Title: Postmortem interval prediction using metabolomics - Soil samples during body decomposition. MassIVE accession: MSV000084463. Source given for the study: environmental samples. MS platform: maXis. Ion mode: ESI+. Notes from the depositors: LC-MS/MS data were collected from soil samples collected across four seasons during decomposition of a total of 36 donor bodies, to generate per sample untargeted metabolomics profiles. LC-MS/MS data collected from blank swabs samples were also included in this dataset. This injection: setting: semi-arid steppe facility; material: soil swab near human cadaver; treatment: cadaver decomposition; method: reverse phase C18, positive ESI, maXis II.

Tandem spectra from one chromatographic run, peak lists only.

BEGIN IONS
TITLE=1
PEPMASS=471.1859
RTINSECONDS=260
203.1094 17
213.1190 14
227.0528 32
261.1109 18
263.0785 12
283.1458 15
301.0889 22
302.0948 16
455.2268 21
471.1878 100
END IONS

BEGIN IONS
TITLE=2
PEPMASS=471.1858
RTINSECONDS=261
171.1054 28
209.1137 28
233.0707 49
261.1071 100
263.0767 60
283.0825 31
301.0851 27
302.1057 28
455.2016 42
469.2400 35
END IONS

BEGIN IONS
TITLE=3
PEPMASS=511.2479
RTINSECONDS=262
131.0725 45
141.0861 58
165.1356 46
264.0917 46
277.1820 48
289.2019 46
323.1586 48
509.2483 75
509.2795 78
509.3217 100
END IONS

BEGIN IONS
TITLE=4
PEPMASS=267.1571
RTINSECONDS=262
145.0559 16
175.1151 15
181.0769 17
201.0744 15
209.1225 14
231.1393 14
233.0660 15
263.0840 14
263.1137 19
267.1532 100
END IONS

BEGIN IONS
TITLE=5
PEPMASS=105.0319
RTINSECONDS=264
99.0049 27
105.0326 100
END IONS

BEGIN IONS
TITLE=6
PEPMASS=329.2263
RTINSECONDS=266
144.1083 15
157.1216 53
173.1095 15
209.1201 17
211.1311 46
277.2184 22
293.2137 47
294.2054 16
311.1830 18
311.2207 100
END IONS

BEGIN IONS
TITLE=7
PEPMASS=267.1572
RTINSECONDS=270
123.0647 39
140.1121 34
168.9855 42
179.0172 58
195.0915 40
239.0784 37
248.2389 41
249.1774 100
251.1395 48
251.1628 40
END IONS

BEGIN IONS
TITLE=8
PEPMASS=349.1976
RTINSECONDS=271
147.0804 15
151.0658 21
161.1364 19
187.1226 19
201.1069 18
226.1485 16
293.2038 19
347.1857 43
347.2096 30
349.1950 100
END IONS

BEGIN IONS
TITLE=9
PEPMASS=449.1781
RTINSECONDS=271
233.0846 18
241.1336 19
245.1398 37
259.1274 15
276.1952 16
333.0859 15
411.2334 23
429.2412 28
447.2371 32
449.1714 100
END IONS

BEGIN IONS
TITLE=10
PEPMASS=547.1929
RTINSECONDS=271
123.0429 6
191.1111 5
228.1081 5
233.0756 22
281.1601 6
336.2051 5
337.1061 100
338.1064 31
385.2041 5
545.2958 7
END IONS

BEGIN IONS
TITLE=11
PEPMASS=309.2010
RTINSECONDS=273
111.0407 15
131.0824 15
153.0948 13
193.0935 14
195.0550 18
237.1045 13
291.1809 27
293.1750 14
307.1990 25
309.1987 100
END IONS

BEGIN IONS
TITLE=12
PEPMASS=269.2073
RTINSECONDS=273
95.0888 23
97.0641 18
123.0708 22
139.0768 18
159.9254 16
209.0585 17
211.1860 21
251.1682 28
251.2063 100
252.2018 20
END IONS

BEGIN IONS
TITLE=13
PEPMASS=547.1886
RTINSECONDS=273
233.0705 7
234.0798 5
237.1491 4
267.1604 5
337.1040 100
338.0767 12
338.1064 10
531.2994 6
545.2882 11
545.3437 4
END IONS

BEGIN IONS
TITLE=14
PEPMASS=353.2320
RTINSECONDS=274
133.1050 17
185.1086 12
209.1398 14
217.0591 13
234.1931 17
275.1611 13
337.2274 11
351.2097 80
351.2605 21
353.2285 100
END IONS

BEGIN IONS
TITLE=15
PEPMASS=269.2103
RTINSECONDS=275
99.0813 20
111.1197 18
160.9899 21
209.0638 18
233.1543 19
239.1054 18
251.1259 18
251.1954 79
253.2214 19
269.2073 100
END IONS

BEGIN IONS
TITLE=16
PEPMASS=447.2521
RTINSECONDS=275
149.0234 45
149.0579 85
193.0813 44
227.1308 38
241.1446 71
337.0969 43
341.1035 53
429.2317 100
445.2078 50
445.2375 62
END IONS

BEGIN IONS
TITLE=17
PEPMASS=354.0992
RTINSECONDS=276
165.0826 70
167.1138 77
185.0872 69
225.1028 90
238.1403 65
262.1198 82
273.1906 66
288.1871 71
335.1851 100
352.1777 75
END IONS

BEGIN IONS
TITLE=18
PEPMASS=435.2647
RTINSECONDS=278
99.0785 8
179.1039 13
227.1228 10
245.1255 9
249.1032 9
400.2528 8
413.1736 9
415.2110 10
433.2379 26
435.2665 100
END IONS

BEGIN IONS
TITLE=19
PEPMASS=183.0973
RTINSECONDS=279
85.0990 10
123.0360 22
131.9695 21
159.9650 41
165.0676 22
165.0983 18
165.1180 22
177.9810 23
183.0978 100
END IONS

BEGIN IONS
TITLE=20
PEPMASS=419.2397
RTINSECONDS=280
217.0664 7
227.1169 13
245.1336 7
245.1593 6
261.1024 9
363.1644 7
399.2272 17
399.2834 8
400.2421 8
419.2439 100
END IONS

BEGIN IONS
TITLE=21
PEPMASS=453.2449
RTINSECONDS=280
97.1007 9
135.0750 10
183.1067 10
209.1120 10
228.1284 9
235.0488 8
283.1178 8
451.2319 27
451.2821 11
453.2485 100
END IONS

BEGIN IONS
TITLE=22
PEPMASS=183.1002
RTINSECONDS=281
159.9672 12
167.0974 9
183.0990 100
END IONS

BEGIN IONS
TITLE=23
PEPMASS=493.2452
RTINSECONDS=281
98.0652 14
249.1101 12
267.1664 15
279.1382 10
305.1453 21
342.1021 12
353.2083 11
491.1933 11
491.2569 19
493.2396 100
END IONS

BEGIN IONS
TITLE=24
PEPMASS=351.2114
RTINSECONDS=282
125.0932 38
126.9901 25
149.0546 32
194.1920 26
205.0833 25
209.0770 25
213.1452 25
279.1483 26
333.1761 35
349.2101 100
END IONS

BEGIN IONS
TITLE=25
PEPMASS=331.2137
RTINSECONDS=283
105.0324 14
125.0949 30
149.0576 100
150.0640 15
171.1008 19
189.1134 79
190.1188 12
277.2177 11
295.1813 11
313.1975 52
END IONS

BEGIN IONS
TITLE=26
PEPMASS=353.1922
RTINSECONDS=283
185.1754 8
197.1120 9
205.0851 8
227.1537 11
278.1293 8
319.2408 8
336.2464 12
351.1228 8
351.2136 57
353.1887 100
END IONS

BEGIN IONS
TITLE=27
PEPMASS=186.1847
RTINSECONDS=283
145.0860 57
151.1100 81
163.1078 100
170.0292 32
END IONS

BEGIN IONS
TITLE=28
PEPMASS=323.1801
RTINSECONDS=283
95.0883 76
181.2010 61
243.1749 62
247.1716 92
263.2323 64
289.1847 83
305.1290 72
305.1623 66
305.1925 95
307.1874 100
END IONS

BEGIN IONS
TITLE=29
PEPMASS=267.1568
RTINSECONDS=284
99.0476 100
131.0864 75
141.0578 92
150.1310 61
184.1047 69
203.0573 63
215.1772 59
223.1944 59
249.1177 93
250.1492 65
END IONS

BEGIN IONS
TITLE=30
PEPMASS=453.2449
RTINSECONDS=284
227.1328 5
229.1438 6
267.0530 5
281.1057 5
371.0609 5
390.2067 6
437.9111 5
451.1739 6
451.2661 13
453.2388 100
END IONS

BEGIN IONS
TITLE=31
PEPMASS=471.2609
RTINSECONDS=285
163.0724 17
163.1098 42
227.1244 100
228.1337 18
245.1172 36
245.1405 42
261.1043 47
283.1547 37
453.2456 88
454.2567 22
END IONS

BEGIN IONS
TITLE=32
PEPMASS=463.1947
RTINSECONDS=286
166.0735 6
245.0194 7
275.1838 6
297.2458 5
317.1348 6
323.1812 5
347.1125 8
354.1873 5
461.2582 15
463.1949 100
END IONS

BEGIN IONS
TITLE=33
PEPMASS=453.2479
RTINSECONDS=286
181.1210 53
251.1674 41
265.1166 66
367.1255 40
418.2541 36
435.1954 47
437.2855 36
451.2052 65
451.2559 46
453.2412 100
END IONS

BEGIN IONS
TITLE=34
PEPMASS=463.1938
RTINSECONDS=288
227.1277 8
247.0924 8
265.1385 11
347.1099 8
443.2166 9
443.2501 19
444.2598 18
461.2039 11
461.2604 21
463.1925 100
END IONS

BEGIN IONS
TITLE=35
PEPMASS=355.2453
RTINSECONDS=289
81.0723 18
149.0613 20
159.1175 29
179.1100 20
189.1103 22
309.1349 22
318.1878 22
353.1787 44
353.2083 87
355.2446 100
END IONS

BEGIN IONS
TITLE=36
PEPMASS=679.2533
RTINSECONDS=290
335.1925 3
335.2279 5
337.0350 4
337.1040 56
338.1021 11
339.0966 3
365.1343 100
366.1399 27
367.1476 6
677.3763 2
END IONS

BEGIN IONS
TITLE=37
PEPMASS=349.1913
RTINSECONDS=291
159.1179 15
197.0163 16
209.1271 15
231.0498 15
267.0227 15
301.0429 14
313.2446 15
347.1579 17
347.1819 26
349.1960 100
END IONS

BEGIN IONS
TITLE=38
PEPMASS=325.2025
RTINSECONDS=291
123.0317 38
199.0565 34
213.0638 35
251.1629 36
268.1404 30
291.1846 53
307.1968 36
309.2063 34
323.1496 30
325.1994 100
END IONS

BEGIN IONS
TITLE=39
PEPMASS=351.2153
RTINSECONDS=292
165.1533 26
233.1224 29
271.1748 36
292.1938 26
295.1497 25
329.1996 36
332.1944 36
333.2007 52
349.1357 53
349.2025 100
END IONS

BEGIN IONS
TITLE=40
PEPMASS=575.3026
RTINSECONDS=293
245.1365 16
261.0719 18
261.1102 67
337.1001 100
338.1013 20
365.1342 75
366.1318 19
415.2228 17
557.2758 16
573.3250 27
END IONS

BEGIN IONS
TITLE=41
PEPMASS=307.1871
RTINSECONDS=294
109.0922 20
143.1007 16
193.0817 22
246.1595 15
250.1247 15
291.1965 20
291.2339 17
305.2003 16
305.2505 18
307.1848 100
END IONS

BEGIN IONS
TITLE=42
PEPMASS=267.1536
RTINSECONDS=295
97.1032 23
107.0869 28
179.1370 19
186.9624 23
215.0079 22
220.2119 19
227.0491 17
241.0607 18
265.2240 20
267.1544 100
END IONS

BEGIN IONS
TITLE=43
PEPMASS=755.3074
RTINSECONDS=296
167.0786 13
170.0687 14
313.1958 14
423.1416 18
575.2347 15
635.2816 13
695.2767 39
753.2556 15
753.4484 14
755.3027 100
END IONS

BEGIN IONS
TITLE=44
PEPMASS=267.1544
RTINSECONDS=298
95.0734 93
121.1050 63
177.0600 78
181.1321 80
203.1490 69
213.1775 81
235.1325 88
249.1320 100
250.1449 71
251.1547 68
END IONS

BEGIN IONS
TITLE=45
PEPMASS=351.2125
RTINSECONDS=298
109.0633 14
151.0419 14
151.1015 16
223.1040 14
237.1256 21
279.2211 17
333.2138 15
349.1841 34
349.2346 23
351.2116 100
END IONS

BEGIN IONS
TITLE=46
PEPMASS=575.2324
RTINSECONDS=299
233.0723 30
261.1041 20
337.0942 61
363.2177 11
365.1389 100
366.1413 15
413.1710 12
555.3017 12
556.2954 14
573.3741 12
END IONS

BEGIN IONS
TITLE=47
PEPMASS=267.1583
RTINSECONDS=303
150.0592 10
187.0954 10
205.0850 9
207.0987 10
220.2204 8
221.1775 13
249.1173 11
251.2036 14
253.0674 9
267.1572 100
END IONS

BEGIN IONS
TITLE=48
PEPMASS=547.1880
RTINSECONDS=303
189.1076 5
233.0774 15
335.2101 4
337.0007 4
337.1042 100
338.1003 11
369.2193 5
529.3246 5
545.3411 7
545.3787 5
END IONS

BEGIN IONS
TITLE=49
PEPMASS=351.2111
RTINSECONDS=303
149.1333 12
180.1379 13
181.1240 9
205.1155 9
260.2101 10
281.0645 10
313.0692 9
317.1036 11
349.1907 34
351.2133 100
END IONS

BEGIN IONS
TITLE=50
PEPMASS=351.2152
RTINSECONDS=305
215.0295 13
290.1595 12
291.1612 13
306.2219 12
315.2163 13
335.1809 16
349.1635 32
349.1927 52
349.2304 14
351.2181 100
END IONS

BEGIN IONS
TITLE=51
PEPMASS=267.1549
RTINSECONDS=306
107.0795 8
123.0633 8
139.1131 12
157.1200 10
169.1007 9
190.1778 7
215.0630 9
249.0870 14
265.1398 7
267.1568 100
END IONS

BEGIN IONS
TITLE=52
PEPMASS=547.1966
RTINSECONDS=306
213.0844 6
233.0799 18
335.2101 6
336.9982 13
337.1052 100
338.1142 42
339.1130 6
365.1422 8
545.3254 21
545.3715 16
END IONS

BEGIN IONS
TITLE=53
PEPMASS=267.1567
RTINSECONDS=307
139.0778 9
166.0746 10
176.1576 8
214.9482 7
233.1674 7
239.1436 8
248.1978 7
257.1204 10
265.0898 8
267.1539 100
END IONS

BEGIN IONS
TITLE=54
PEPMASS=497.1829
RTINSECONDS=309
165.1271 11
177.1391 8
178.1098 8
277.0471 10
277.0638 12
283.1110 8
337.1060 26
376.1345 9
477.3026 7
497.1766 100
END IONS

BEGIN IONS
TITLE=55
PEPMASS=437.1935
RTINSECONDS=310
103.0402 3
175.1081 3
177.0913 3
275.1199 3
275.1605 3
365.1256 3
401.2613 3
435.2398 9
435.2729 13
437.1887 100
END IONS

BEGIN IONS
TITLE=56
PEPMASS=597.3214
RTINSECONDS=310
121.0279 22
165.0869 23
267.1290 26
338.0985 46
351.2195 24
371.1994 26
397.2092 23
594.3018 45
595.3332 79
597.3148 100
END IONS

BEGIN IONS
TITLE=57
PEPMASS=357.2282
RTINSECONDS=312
127.0918 19
135.0834 26
163.0748 85
165.1679 22
179.0670 23
227.1336 30
307.1610 22
323.2133 17
355.2869 28
357.2331 100
END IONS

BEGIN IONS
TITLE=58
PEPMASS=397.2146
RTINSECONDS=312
94.9198 9
145.0854 11
153.0042 9
163.1097 11
191.1097 11
194.1634 12
237.1446 12
395.2191 12
395.3396 11
397.2146 100
END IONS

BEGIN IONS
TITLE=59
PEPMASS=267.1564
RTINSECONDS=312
125.0584 14
125.0939 23
203.1374 15
221.1866 13
238.1831 16
245.0493 14
249.1236 14
251.2032 18
265.2447 15
267.1580 100
END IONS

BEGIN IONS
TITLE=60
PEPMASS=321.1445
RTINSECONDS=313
83.0857 41
108.0909 35
125.1042 53
201.1122 38
208.0900 39
245.0609 52
263.0804 100
319.1294 47
319.2343 43
321.1449 60
END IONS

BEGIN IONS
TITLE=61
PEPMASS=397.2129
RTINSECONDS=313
113.0523 89
173.0811 80
183.0836 86
197.0745 68
209.1135 100
235.0219 77
243.0322 70
273.2026 86
279.2179 79
296.1028 73
END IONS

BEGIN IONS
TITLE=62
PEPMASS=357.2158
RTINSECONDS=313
143.0874 20
153.1304 21
163.0766 66
165.1638 23
179.0685 100
213.0725 20
225.1287 26
341.1726 20
355.2389 28
355.2709 49
END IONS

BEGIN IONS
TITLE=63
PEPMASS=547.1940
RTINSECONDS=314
233.0804 13
234.0710 5
335.2201 12
337.0125 5
337.1032 100
338.1084 10
355.1716 6
529.3272 5
545.2921 7
545.3702 8
END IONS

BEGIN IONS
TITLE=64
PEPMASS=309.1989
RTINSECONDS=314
126.0892 27
131.0857 27
149.0863 30
195.1128 23
227.1514 22
291.1273 21
291.1988 100
293.2132 31
307.1755 22
307.2332 20
END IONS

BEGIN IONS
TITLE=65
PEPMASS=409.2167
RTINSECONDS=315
95.0903 12
137.0513 11
164.1031 11
209.1051 16
226.1006 12
233.1018 14
348.1767 13
407.2020 20
407.2524 12
409.2153 100
END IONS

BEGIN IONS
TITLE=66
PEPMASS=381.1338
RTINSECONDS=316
111.0817 79
175.0771 96
207.0326 79
225.1231 76
227.0540 82
243.0361 100
342.1869 82
361.2602 79
379.1853 82
379.2333 97
END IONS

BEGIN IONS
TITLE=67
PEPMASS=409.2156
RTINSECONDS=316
164.1157 69
187.1133 54
223.1133 55
232.0635 54
312.1765 46
337.1069 55
375.1991 80
407.1960 100
407.2588 60
407.2952 77
END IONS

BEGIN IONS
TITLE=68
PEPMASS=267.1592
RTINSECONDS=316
124.0961 75
168.1061 54
177.1507 58
211.0649 44
220.1136 42
249.1458 45
249.1812 93
251.1991 53
265.0831 40
265.1504 100
END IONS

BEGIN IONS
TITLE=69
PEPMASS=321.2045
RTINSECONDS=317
97.0541 13
189.0878 17
218.1546 15
222.1183 13
237.1482 13
319.1561 27
319.1890 12
319.2778 16
319.3075 20
321.2036 100
END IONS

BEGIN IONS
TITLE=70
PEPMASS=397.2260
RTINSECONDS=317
85.0715 12
137.0440 9
138.0573 11
160.9842 11
221.0993 12
292.0555 11
371.2158 13
389.2059 10
395.1385 13
397.2238 100
END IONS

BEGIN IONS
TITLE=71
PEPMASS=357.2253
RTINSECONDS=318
121.0225 35
163.0676 33
179.0595 28
229.1419 30
267.2385 33
281.0912 30
355.2170 27
355.2459 49
355.2740 92
357.2251 100
END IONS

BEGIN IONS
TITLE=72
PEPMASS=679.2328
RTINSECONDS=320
335.2128 3
337.0198 3
337.1042 42
338.1024 8
339.1209 2
365.1351 100
365.1941 4
365.2256 5
366.1405 17
367.2091 4
END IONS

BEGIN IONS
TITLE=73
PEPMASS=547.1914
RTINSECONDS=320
121.0661 4
163.0621 4
233.0777 13
337.1049 100
338.1080 19
339.1121 5
339.2269 7
545.2580 11
545.3214 13
545.3524 14
END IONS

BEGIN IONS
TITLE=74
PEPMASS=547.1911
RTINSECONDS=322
227.1230 4
231.0802 3
233.0741 11
323.2306 3
337.1040 100
338.0599 3
338.1077 26
339.1135 3
381.1258 3
545.3546 10
END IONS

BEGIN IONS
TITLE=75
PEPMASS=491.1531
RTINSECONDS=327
105.0310 44
149.0580 35
160.9903 12
285.0597 15
334.0498 15
334.0913 100
353.0649 12
371.0777 15
475.0614 23
475.1072 53
END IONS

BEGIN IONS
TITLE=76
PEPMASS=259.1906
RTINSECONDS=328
97.1048 59
99.0596 29
99.0798 32
125.0977 62
130.1017 30
171.1028 49
182.9948 23
189.1143 100
190.1009 39
208.1449 28
END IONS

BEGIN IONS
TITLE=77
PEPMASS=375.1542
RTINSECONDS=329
105.0371 24
111.0829 20
121.0990 17
149.0554 100
150.0646 29
160.9888 16
299.2678 17
315.1087 16
342.2380 20
355.2069 19
END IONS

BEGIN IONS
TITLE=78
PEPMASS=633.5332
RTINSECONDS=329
97.1039 19
149.0612 47
281.2449 22
297.2466 18
299.2562 25
315.1245 22
317.2718 17
337.1100 100
338.0966 16
631.3876 19
END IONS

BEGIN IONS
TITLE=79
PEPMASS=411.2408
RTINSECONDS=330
127.1122 40
197.1667 50
219.1771 39
257.0411 100
257.1119 42
279.0990 37
375.3052 66
390.0431 38
409.2239 50
409.2708 57
END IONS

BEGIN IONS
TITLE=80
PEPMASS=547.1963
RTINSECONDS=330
213.0980 5
233.0794 7
337.1034 100
338.1079 18
339.1081 8
388.2479 4
390.1971 4
528.3322 4
544.3317 4
545.3427 8
END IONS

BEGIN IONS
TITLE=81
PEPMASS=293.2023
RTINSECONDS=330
98.0521 74
115.0784 80
135.1209 100
150.0608 71
165.1457 72
177.1274 77
237.0448 78
275.2094 72
277.2033 68
291.1510 78
END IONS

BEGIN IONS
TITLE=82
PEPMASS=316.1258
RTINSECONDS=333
95.0867 5
105.0344 12
149.0587 100
150.0622 10
245.2300 4
263.2306 6
279.2311 17
280.2342 4
281.2456 16
299.2560 17
END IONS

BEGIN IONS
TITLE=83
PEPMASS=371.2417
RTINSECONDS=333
125.0949 25
179.1084 13
189.1187 14
190.0909 17
200.0242 16
225.0795 14
265.1923 16
301.0912 13
369.2667 19
371.2423 100
END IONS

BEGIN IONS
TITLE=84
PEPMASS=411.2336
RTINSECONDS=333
99.0822 73
191.0505 100
213.1100 78
295.2657 99
366.2936 71
371.2007 75
394.2638 88
409.2252 74
409.2782 71
409.3439 71
END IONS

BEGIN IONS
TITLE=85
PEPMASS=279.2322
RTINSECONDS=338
83.0883 61
95.0886 87
111.1177 71
142.1265 60
153.0897 100
165.1618 65
169.1258 97
195.1300 67
244.2179 61
261.2091 78
END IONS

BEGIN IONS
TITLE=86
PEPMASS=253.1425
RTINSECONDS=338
81.0743 15
113.1346 14
137.1204 23
142.1034 14
143.0970 14
167.1299 19
219.2100 19
234.1896 13
237.2119 26
253.1401 100
END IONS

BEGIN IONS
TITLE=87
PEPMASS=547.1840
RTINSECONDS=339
231.0550 4
233.0744 19
291.1996 5
337.0282 7
337.1041 100
337.2401 9
338.1039 19
341.2448 5
545.2801 8
545.3337 23
END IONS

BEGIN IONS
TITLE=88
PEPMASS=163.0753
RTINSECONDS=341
105.0323 100
163.0751 88
END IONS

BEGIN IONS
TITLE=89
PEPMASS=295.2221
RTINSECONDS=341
124.0425 15
205.0841 18
219.2089 15
267.2325 14
272.0508 18
277.1852 15
279.1513 16
279.2309 16
293.2108 20
295.2227 100
END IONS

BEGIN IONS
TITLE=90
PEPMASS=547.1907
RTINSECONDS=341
233.0786 14
234.0807 4
315.2136 4
335.2271 3
337.0368 10
337.1029 100
337.2345 5
338.1039 21
545.2334 4
545.3038 8
END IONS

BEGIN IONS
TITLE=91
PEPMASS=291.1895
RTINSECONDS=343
165.0607 9
169.1238 14
171.1055 12
193.1272 10
199.1553 16
255.2186 20
275.1107 13
275.2107 10
289.1256 12
291.1889 100
END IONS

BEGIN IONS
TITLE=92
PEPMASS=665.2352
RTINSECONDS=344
337.0281 3
337.1037 73
338.1097 12
339.1104 3
351.1207 100
352.0550 4
352.1135 15
353.1194 6
354.1080 2
663.4266 6
END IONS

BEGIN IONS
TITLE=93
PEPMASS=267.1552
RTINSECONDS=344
147.1183 16
193.1659 20
207.1087 13
215.0006 15
223.1730 14
233.1897 20
249.1459 18
249.1884 14
251.1967 41
267.1525 100
END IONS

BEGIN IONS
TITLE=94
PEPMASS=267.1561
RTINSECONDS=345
139.1091 9
181.1308 6
239.0602 7
249.1499 7
250.1655 11
251.1389 6
251.1869 19
253.0812 7
262.0941 7
267.1595 100
END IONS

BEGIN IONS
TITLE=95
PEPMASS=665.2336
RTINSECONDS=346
337.0424 19
337.1005 100
338.1042 40
349.1746 11
351.1183 81
351.2062 11
352.1112 21
365.1370 14
663.4171 20
663.4568 12
END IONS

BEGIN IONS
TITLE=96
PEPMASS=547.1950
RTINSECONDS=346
228.1248 6
233.0749 20
307.1364 6
331.1815 5
337.0117 6
337.0995 100
338.1077 12
339.1119 6
545.2513 7
545.3433 12
END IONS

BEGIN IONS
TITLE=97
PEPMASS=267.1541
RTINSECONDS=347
81.0666 66
97.1034 76
109.0990 65
110.1054 86
141.1093 95
151.1128 71
233.1948 95
239.0866 66
249.2274 100
251.2025 66
END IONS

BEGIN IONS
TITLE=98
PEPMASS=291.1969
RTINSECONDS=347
107.0821 62
111.0792 82
165.0896 70
166.0972 100
179.0646 66
192.1334 68
201.0881 71
273.1805 74
275.1463 70
275.2018 95
END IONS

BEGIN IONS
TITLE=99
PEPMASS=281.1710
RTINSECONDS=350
98.9718 54
109.0662 45
111.1207 53
135.1177 73
220.9902 43
243.2090 42
255.2390 48
261.1374 42
261.2335 41
279.2270 100
END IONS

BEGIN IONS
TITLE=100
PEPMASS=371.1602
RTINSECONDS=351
161.1309 18
169.0383 21
205.1551 18
211.1481 18
227.1283 28
229.0710 26
328.1967 17
346.2148 24
369.2221 19
371.1595 100
END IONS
